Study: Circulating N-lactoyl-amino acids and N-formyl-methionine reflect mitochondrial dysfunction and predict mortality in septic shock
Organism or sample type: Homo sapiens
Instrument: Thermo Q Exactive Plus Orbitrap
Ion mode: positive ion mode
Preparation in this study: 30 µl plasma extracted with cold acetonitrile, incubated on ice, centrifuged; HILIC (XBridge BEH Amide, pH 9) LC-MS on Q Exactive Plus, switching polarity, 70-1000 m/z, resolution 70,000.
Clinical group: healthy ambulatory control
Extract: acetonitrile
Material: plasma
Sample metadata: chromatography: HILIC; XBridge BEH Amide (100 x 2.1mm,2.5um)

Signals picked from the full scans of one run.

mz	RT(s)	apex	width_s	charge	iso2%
295.129	318	8.0e5	5	1	-
90.055	320	2.1e6	4	1	-
122.081	321	5.9e6	6	1	-
117.066	321	2.1e6	6	1	-
119.073	321	2.1e6	6	1	-
148.043	321	1.5e6	6	1	4
277.089	321	1.2e6	5	-	-
212.999	321	9.4e5	10	1	-
114.091	321	8.9e5	17	1	-
143.082	322	3.4e6	7	1	-
166.086	322	1.1e6	4	1	-
129.066	325	1.9e6	4	-	-
120.066	325	1.8e6	6	-	-
218.943	328	1.3e6	14	-	-
165.967	330	9.0e6	4	1	40
192.907	330	2.5e6	13	-	-
470.806	330	2.4e6	12	1	39
374.827	330	1.7e6	13	-	-
316.920	330	1.5e6	12	1	21
666.759	330	1.2e6	10	1	45
568.783	330	1.1e6	10	1	-
628.802	330	8.8e5	10	1	-
486.837	330	8.0e5	10	1	43
724.802	330	7.7e5	9	1	63
764.736	330	7.6e5	10	1	46
136.940	331	2.0e8	13	1	15
234.917	331	7.8e7	12	1	22
176.875	331	6.2e7	14	1	22
332.894	331	6.0e7	10	1	28
94.930	331	2.5e7	5	-	-
430.871	331	8.8e6	10	1	35
290.883	331	8.7e6	13	1	28
528.848	331	6.7e6	9	1	42
372.829	331	4.8e6	13	-	-
96.928	331	4.0e6	8	-	-
626.824	331	3.9e6	9	1	48
119.925	331	1.9e6	8	-	-
336.889	331	1.6e6	10	1	6
238.913	331	1.2e6	10	-	-
168.977	332	3.8e7	6	-	-
